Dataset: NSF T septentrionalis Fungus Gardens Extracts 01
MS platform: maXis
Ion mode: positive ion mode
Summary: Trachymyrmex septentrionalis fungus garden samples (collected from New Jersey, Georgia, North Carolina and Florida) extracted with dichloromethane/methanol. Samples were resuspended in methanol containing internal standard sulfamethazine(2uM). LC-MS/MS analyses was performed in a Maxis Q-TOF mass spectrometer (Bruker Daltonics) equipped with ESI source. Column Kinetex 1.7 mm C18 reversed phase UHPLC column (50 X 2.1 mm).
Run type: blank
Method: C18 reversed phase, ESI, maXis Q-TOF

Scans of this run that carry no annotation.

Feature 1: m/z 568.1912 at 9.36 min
(223.0639,237)
(225.0432,169)
(237.0793,999)
(238.0824,166)
(266.9977,203)
(281.0480,197)
(283.0327,63)
(285.0095,185)
(287.0114,105)
(299.0600,755)
(300.0620,262)
(301.0602,121)
(303.0169,66)
(343.0009,73)
(355.0699,489)
(356.0742,116)
(357.0672,102)
(359.0275,239)

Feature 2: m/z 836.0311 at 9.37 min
(341.7718,104)
(360.0315,102)
(371.8319,107)
(391.0108,104)
(432.9787,128)
(500.7755,127)
(521.3746,130)
(533.2819,116)
(605.5571,108)
(683.5594,107)
(717.0697,130)
(740.9722,104)
(792.3613,119)
(808.0063,999)
(808.0780,247)
(813.1533,105)
(833.5844,114)
(836.0324,527)

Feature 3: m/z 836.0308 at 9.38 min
(190.8986,209)
(244.9099,200)
(284.8224,127)
(285.8154,112)
(327.7848,125)
(343.0204,157)
(551.7115,185)
(563.9695,121)
(571.5034,187)
(577.0157,148)
(580.3963,140)
(639.2445,114)
(675.9854,110)
(738.1506,138)
(808.0020,999)
(808.1210,133)
(808.9664,112)
(836.0332,536)

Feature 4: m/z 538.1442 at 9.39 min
(208.0298,166)
(223.0643,477)
(225.0430,999)
(226.0400,157)
(227.0241,185)
(227.0388,152)
(228.0302,186)
(281.0626,189)
(282.0473,202)
(282.2758,246)
(283.2767,190)
(284.0262,165)
(299.0613,958)
(300.0648,223)
(301.0618,270)
(367.0643,145)
(400.9854,196)
(417.0437,157)

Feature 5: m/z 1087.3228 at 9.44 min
(237.0788,442)
(238.0776,178)
(279.9165,157)
(299.0583,202)
(299.2595,170)
(301.0636,162)
(355.0700,999)
(356.0639,168)
(359.0268,204)
(360.0260,152)
(416.0414,207)
(429.0823,162)
(433.0511,209)
(492.0486,142)
(684.4191,150)
(789.0109,152)
(1083.2162,183)
(1085.2096,171)

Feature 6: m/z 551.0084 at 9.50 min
(191.0974,798)
(242.8480,596)
(285.0220,661)
(295.0654,632)
(298.3441,589)
(299.3108,539)
(299.3551,539)
(355.0641,647)
(375.9875,719)
(379.3695,568)
(390.3430,733)
(397.9607,539)
(417.4759,783)
(427.0026,618)
(471.9791,618)
(492.2290,654)
(545.9556,999)
(548.5039,668)

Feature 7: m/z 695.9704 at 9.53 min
(217.1040,154)
(281.2947,163)
(287.8081,161)
(332.1408,163)
(376.3098,165)
(384.7445,157)
(428.3559,189)
(508.4230,171)
(574.4916,157)
(577.5092,169)
(597.4989,282)
(599.5027,259)
(666.0219,161)
(692.5722,159)
(693.1247,855)
(693.4665,157)
(693.5208,148)
(694.1147,999)

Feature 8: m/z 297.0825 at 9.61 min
(196.9709,161)
(215.8651,220)
(227.0239,213)
(248.9966,368)
(250.9866,207)
(256.0705,201)
(257.2714,164)
(258.8878,297)
(265.0160,931)
(266.0220,359)
(266.9972,653)
(267.9962,377)
(268.9962,319)
(281.0512,195)
(282.0554,334)
(282.8639,170)
(283.0305,999)
(285.0287,609)

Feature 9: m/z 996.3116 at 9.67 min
(197.0461,120)
(213.0552,98)
(223.0605,192)
(239.0968,209)
(299.0716,214)
(303.0375,107)
(355.0697,999)
(356.0694,420)
(359.0284,315)
(360.0295,238)
(361.0260,268)
(371.1023,284)
(373.0981,133)
(384.0308,104)
(429.0858,331)
(430.0841,263)
(445.1164,117)
(505.1102,134)

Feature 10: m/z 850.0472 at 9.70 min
(223.0642,90)
(225.0434,58)
(281.0485,64)
(285.0074,41)
(299.0611,186)
(300.0612,28)
(341.0102,25)
(355.0699,297)
(356.0688,51)
(359.0282,75)
(371.0987,40)
(373.0767,39)
(429.0883,127)
(430.0888,52)
(675.9834,38)
(808.0003,999)
(809.0070,138)

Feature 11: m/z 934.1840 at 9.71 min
(299.0743,53)
(300.0654,61)
(351.2513,54)
(355.0797,84)
(356.0674,99)
(357.0707,57)
(358.0551,97)
(358.0819,72)
(359.0361,82)
(361.0302,138)
(375.1081,48)
(415.0316,78)
(417.0356,126)
(418.0286,94)
(431.0880,47)
(476.9991,58)
(624.3533,48)
(934.1854,999)

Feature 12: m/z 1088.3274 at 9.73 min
(225.0421,201)
(237.0790,407)
(238.0812,152)
(239.0911,159)
(240.0896,162)
(299.0643,297)
(300.0703,171)
(355.0690,999)
(356.0702,480)
(359.0256,273)
(360.0271,176)
(371.0985,514)
(415.0343,197)
(429.0874,328)
(431.0789,207)
(445.1229,178)
(1085.1935,277)
(1086.1847,550)

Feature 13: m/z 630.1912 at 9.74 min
(223.0637,154)
(224.0772,163)
(225.0435,215)
(266.9981,201)
(269.1185,191)
(281.0464,173)
(282.0487,166)
(285.0017,439)
(286.0085,313)
(287.0176,174)
(299.0620,439)
(300.0618,208)
(301.0806,176)
(355.0672,999)
(356.0696,392)
(359.0306,401)
(360.0284,278)
(393.2223,186)

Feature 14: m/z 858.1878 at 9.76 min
(223.0614,101)
(224.0618,73)
(225.0439,62)
(226.0481,67)
(226.8862,60)
(299.0612,153)
(300.0558,72)
(355.0667,257)
(356.0764,136)
(357.0682,154)
(358.0634,68)
(359.0244,103)
(361.0279,80)
(363.0188,58)
(431.0918,99)
(432.0836,68)
(433.0818,82)
(858.1855,999)

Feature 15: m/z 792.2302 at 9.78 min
(225.0738,173)
(237.0777,246)
(285.0060,302)
(299.0604,623)
(300.0633,192)
(302.1753,179)
(355.0681,999)
(356.0690,254)
(359.0270,419)
(360.0324,174)
(361.0251,192)
(371.1034,197)
(372.1123,163)
(373.0839,280)
(374.0785,206)
(429.0848,289)
(430.1003,171)
(511.0343,158)

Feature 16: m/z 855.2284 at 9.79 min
(195.1026,178)
(223.0668,306)
(281.0483,205)
(299.0623,658)
(300.0644,218)
(355.0663,999)
(356.0787,445)
(357.0634,562)
(359.0287,195)
(371.1011,215)
(415.0367,206)
(415.0691,166)
(429.0916,356)
(430.0938,402)
(431.0897,309)
(807.9985,218)
(809.0067,423)
(810.0044,460)

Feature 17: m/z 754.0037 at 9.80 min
(186.1598,66)
(345.2831,55)
(424.1201,71)
(460.8333,49)
(557.1486,48)
(575.3978,50)
(579.9480,71)
(583.9091,54)
(610.0018,47)
(635.0014,47)
(655.9930,55)
(673.0246,52)
(711.9605,999)
(712.9598,110)
(713.9611,280)
(719.5137,55)
(737.3996,48)
(738.5361,66)

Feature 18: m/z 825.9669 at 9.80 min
(285.2400,86)
(378.3001,76)
(379.7782,72)
(409.2389,82)
(412.1311,83)
(430.9884,109)
(446.1519,82)
(458.0349,69)
(484.8235,71)
(490.0503,82)
(498.4148,114)
(557.2079,77)
(750.0057,85)
(757.4720,114)
(822.0206,280)
(823.0282,67)
(823.5635,69)
(825.9656,999)

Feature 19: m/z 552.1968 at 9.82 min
(207.0327,159)
(223.0629,412)
(224.0642,193)
(225.0444,680)
(227.0231,132)
(227.0354,129)
(239.0930,141)
(266.9988,321)
(281.0513,157)
(285.0090,520)
(286.0152,151)
(287.0046,155)
(299.0589,951)
(300.0605,204)
(301.0583,230)
(355.0714,999)
(359.0307,216)
(360.0348,205)

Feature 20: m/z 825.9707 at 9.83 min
(228.0512,70)
(379.2094,61)
(381.0864,75)
(449.1218,56)
(456.9418,58)
(462.1389,63)
(471.0249,85)
(499.2705,50)
(539.9846,46)
(650.5280,58)
(659.0095,45)
(684.9902,75)
(734.1122,59)
(793.5294,59)
(803.4640,70)
(809.4928,53)
(822.0049,197)
(825.9738,999)

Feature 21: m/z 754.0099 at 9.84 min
(221.0818,70)
(233.1759,68)
(277.1832,87)
(350.2595,81)
(379.2477,78)
(438.2611,79)
(457.2820,80)
(463.7518,67)
(470.3347,98)
(552.5034,71)
(554.9315,88)
(563.5057,114)
(707.4741,77)
(711.9561,999)
(712.9585,141)
(713.9599,280)
(738.2988,90)
(750.5268,72)

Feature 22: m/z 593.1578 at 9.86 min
(221.0843,149)
(225.0475,284)
(239.0937,699)
(240.0970,307)
(266.9944,277)
(268.9834,181)
(270.9859,135)
(281.0509,167)
(285.0085,999)
(286.0141,253)
(287.0115,208)
(299.0619,665)
(303.0175,154)
(355.0723,522)
(356.0701,193)
(400.9872,134)
(401.9845,185)
(418.9925,207)

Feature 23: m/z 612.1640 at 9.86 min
(207.0336,74)
(223.0643,391)
(224.0621,102)
(225.0434,560)
(227.0264,98)
(239.0938,111)
(266.9959,122)
(281.0502,281)
(285.0089,360)
(297.0837,71)
(299.0618,999)
(300.0612,186)
(303.0277,86)
(355.0707,913)
(356.0676,430)
(357.0648,98)
(373.0769,95)
(400.9814,94)

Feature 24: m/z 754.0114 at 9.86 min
(176.9937,69)
(203.1216,79)
(204.1297,70)
(233.1731,63)
(341.1430,59)
(406.7791,55)
(425.9782,76)
(469.3246,81)
(549.4811,55)
(577.5170,91)
(599.9181,60)
(603.4077,63)
(638.4471,70)
(675.4388,82)
(711.9540,999)
(712.0339,66)
(712.9556,122)
(713.9643,300)

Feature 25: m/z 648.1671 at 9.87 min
(224.0593,326)
(227.0375,279)
(237.0784,551)
(238.0792,362)
(239.0807,358)
(240.0768,253)
(286.0133,339)
(287.0084,486)
(301.0607,329)
(302.0697,462)
(355.0715,351)
(356.0758,489)
(357.0685,999)
(358.0686,893)
(359.0706,360)
(360.0291,239)
(361.0258,365)
(648.1725,972)

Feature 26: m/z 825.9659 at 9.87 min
(227.0259,655)
(325.2330,516)
(368.9044,516)
(373.0368,508)
(399.8308,688)
(442.7878,999)
(456.1051,688)
(467.6808,836)
(471.7946,623)
(473.7727,451)
(543.4056,623)
(547.1483,786)
(591.4340,459)
(693.9499,565)
(709.4739,803)
(822.0021,451)
(822.9973,508)
(823.1324,614)

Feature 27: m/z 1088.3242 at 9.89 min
(237.0764,415)
(238.0862,134)
(241.0949,149)
(281.0554,152)
(285.0103,286)
(299.0606,200)
(311.0939,127)
(355.0686,999)
(356.0680,401)
(357.0645,173)
(359.0316,140)
(361.0254,164)
(371.1098,146)
(371.1180,158)
(372.1015,202)
(429.0920,368)
(431.0871,131)
(445.1120,181)

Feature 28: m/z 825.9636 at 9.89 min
(199.9940,115)
(233.9610,70)
(243.0795,64)
(266.8984,72)
(397.0785,74)
(414.0126,82)
(454.0240,61)
(475.1553,82)
(486.1411,83)
(493.9865,64)
(517.6185,67)
(527.1121,67)
(553.8760,83)
(612.3629,71)
(662.4729,63)
(810.9709,61)
(822.0253,74)
(825.9650,999)

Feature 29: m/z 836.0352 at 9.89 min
(201.1349,137)
(225.0454,140)
(239.0995,175)
(255.1731,175)
(268.9716,121)
(341.2406,200)
(355.0740,171)
(366.3329,139)
(420.9947,121)
(438.7843,132)
(503.2380,127)
(510.9940,156)
(607.3988,154)
(625.1172,140)
(756.9832,215)
(808.0062,999)
(809.0339,135)
(836.0370,679)

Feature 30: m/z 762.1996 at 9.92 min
(223.0656,220)
(225.0479,259)
(285.0095,348)
(299.0608,200)
(300.0641,320)
(301.0637,198)
(341.0129,407)
(344.9856,240)
(355.0735,999)
(357.0757,189)
(359.0303,447)
(360.0222,299)
(400.9872,290)
(415.0405,223)
(416.0439,259)
(429.0833,212)
(475.0005,193)
(693.9843,195)
